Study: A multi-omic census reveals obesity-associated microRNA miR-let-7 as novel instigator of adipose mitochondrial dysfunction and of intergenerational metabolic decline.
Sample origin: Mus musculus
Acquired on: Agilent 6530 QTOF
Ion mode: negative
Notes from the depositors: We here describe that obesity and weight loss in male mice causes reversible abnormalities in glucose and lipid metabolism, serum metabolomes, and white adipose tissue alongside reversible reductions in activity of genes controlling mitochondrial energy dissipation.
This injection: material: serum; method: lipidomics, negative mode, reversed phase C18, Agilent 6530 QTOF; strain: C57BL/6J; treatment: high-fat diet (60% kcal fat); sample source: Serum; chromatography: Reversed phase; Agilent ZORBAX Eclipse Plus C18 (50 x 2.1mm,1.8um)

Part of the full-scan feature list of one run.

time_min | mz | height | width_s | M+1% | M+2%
0.97 | 161.049 | 1.1e3 | 12 | - | -
0.98 | 359.186 | 1.2e3 | 8 | - | -
0.99 | 630.389 | 3.1e3 | 6 | - | -
0.99 | 336.185 | 2.3e3 | 6 | - | -
0.99 | 221.026 | 2.2e3 | 5 | - | -
0.99 | 570.318 | 2.0e3 | 5 | - | -
0.99 | 195.083 | 1.9e3 | 4 | - | -
0.99 | 271.230 | 1.6e3 | 8 | - | -
0.99 | 1080.002 | 1.4e3 | 5 | - | -
0.99 | 203.032 | 1.4e3 | 4 | - | -
0.99 | 598.350 | 1.3e3 | 7 | - | -
0.99 | 291.192 | 3.0e3 | 3 | 27 | -
0.99 | 294.184 | 2.1e3 | 16 | - | -
0.99 | 733.466 | 1.9e3 | 7 | 56 | -
0.99 | 555.316 | 1.8e3 | 5 | - | -
0.99 | 566.323 | 1.7e3 | 6 | - | -
0.99 | 571.330 | 1.3e3 | 12 | - | -
0.99 | 646.348 | 1.1e3 | 4 | - | -
1.00 | 708.352 | 3.3e3 | 9 | 44 | -
1.00 | 172.034 | 2.6e3 | 11 | - | -
1.00 | 1203.679 | 2.2e3 | 9 | - | -
1.00 | 379.247 | 2.2e3 | 11 | - | -
1.00 | 563.331 | 2.1e3 | 7 | - | -
1.00 | 181.011 | 2.0e3 | 25 | - | -
1.00 | 766.357 | 1.9e3 | 12 | - | -
1.00 | 135.033 | 1.9e3 | 18 | - | -
1.00 | 565.330 | 1.4e3 | 7 | - | -
1.00 | 842.343 | 1.2e3 | 9 | - | -
1.00 | 784.335 | 1.2e3 | 9 | - | -
1.00 | 643.384 | 1.1e3 | 4 | - | -
1.00 | 510.303 | 1.1e3 | 3 | - | -
1.01 | 760.339 | 3.2e3 | 10 | 41 | -
1.01 | 568.331 | 3.0e3 | 11 | 48 | -
1.01 | 645.373 | 1.4e3 | 4 | - | -
1.01 | 762.441 | 1.3e3 | 7 | - | -
1.01 | 600.349 | 1.2e3 | 5 | - | -
1.01 | 510.309 | 1.2e3 | 9 | - | -
1.01 | 687.370 | 1.2e3 | 4 | - | -
1.02 | 185.156 | 1.7e3 | 4 | - | -
1.02 | 629.353 | 1.5e3 | 4 | - | -
1.02 | 241.217 | 1.4e3 | 6 | - | -
1.02 | 451.274 | 1.4e3 | 3 | - | -
1.02 | 817.202 | 1.2e3 | 8 | - | -
1.02 | 320.190 | 1.2e3 | 3 | - | -
1.02 | 335.216 | 1.2e3 | 4 | - | -
1.02 | 449.155 | 1.2e3 | 4 | - | -
1.02 | 466.285 | 1.2e3 | 3 | - | -
1.03 | 556.318 | 2.0e3 | 5 | - | -
1.03 | 573.338 | 1.7e3 | 14 | - | -
1.03 | 1227.680 | 1.2e3 | 8 | - | -
1.03 | 567.336 | 1.1e3 | 3 | - | -
1.04 | 564.331 | 2.3e3 | 11 | - | -
1.04 | 689.436 | 2.2e3 | 7 | - | -
1.04 | 599.361 | 1.7e3 | 5 | - | -
1.04 | 212.101 | 1.4e3 | 22 | - | -
1.04 | 995.609 | 1.4e3 | 11 | 79 | -
1.04 | 818.461 | 1.3e3 | 7 | - | -
1.04 | 185.158 | 1.7e3 | 5 | - | -
1.04 | 459.256 | 1.6e3 | 11 | - | -
1.04 | 490.284 | 1.4e3 | 20 | - | -
1.04 | 1261.680 | 1.3e3 | 12 | 79 | -
1.04 | 647.352 | 1.2e3 | 8 | 50 | -
1.04 | 1285.680 | 1.1e3 | 9 | 76 | -
1.05 | 1179.679 | 2.9e3 | 9 | 68 | 33
1.05 | 1204.679 | 1.5e3 | 9 | - | -
1.05 | 1255.667 | 1.4e3 | 9 | 56 | -
1.06 | 143.025 | 3.3e3 | 29 | - | -
1.06 | 221.156 | 3.1e3 | 10 | - | -
1.06 | 638.366 | 2.6e3 | 14 | 53 | -
1.06 | 1019.609 | 1.9e3 | 6 | 51 | -
1.06 | 1617.003 | 1.6e3 | 5 | 90 | 50
1.06 | 1641.003 | 1.5e3 | 7 | 101 | 59
1.06 | 483.260 | 1.4e3 | 6 | - | -
1.06 | 425.239 | 1.4e3 | 6 | 46 | -
1.06 | 235.167 | 1.2e3 | 2 | - | -
1.07 | 718.416 | 2.1e3 | 4 | - | -
1.07 | 303.159 | 1.8e3 | 9 | - | -
1.07 | 1043.610 | 1.7e3 | 6 | 54 | -
1.07 | 1169.677 | 1.7e3 | 8 | 74 | -
1.07 | 774.446 | 1.3e3 | 6 | - | -
1.07 | 567.346 | 1.1e3 | 4 | - | -
1.08 | 101.008 | 2.3e3 | 7 | - | -
1.08 | 607.309 | 2.1e3 | 6 | - | -
1.08 | 240.978 | 1.8e3 | 19 | - | -
1.08 | 183.007 | 1.4e3 | 5 | - | -
1.08 | 800.422 | 1.4e3 | 5 | - | -
1.08 | 656.335 | 1.3e3 | 8 | - | -
1.08 | 202.037 | 1.2e3 | 11 | - | -
1.08 | 676.399 | 1.2e3 | 7 | - | -
1.08 | 236.977 | 1.1e3 | 5 | - | -
1.08 | 646.395 | 1.1e3 | 9 | - | -
1.08 | 299.261 | 2.2e3 | 2 | - | -
1.08 | 402.229 | 1.6e3 | 2 | - | -
1.08 | 314.983 | 1.2e3 | 40 | - | -
1.09 | 250.147 | 3.1e3 | 5 | - | -
1.09 | 645.406 | 1.8e3 | 10 | - | -
1.09 | 730.416 | 1.5e3 | 6 | 68 | -
1.10 | 566.343 | 2.4e3 | 8 | - | -
1.10 | 583.297 | 2.1e3 | 5 | - | -
1.10 | 337.232 | 1.6e3 | 6 | - | -
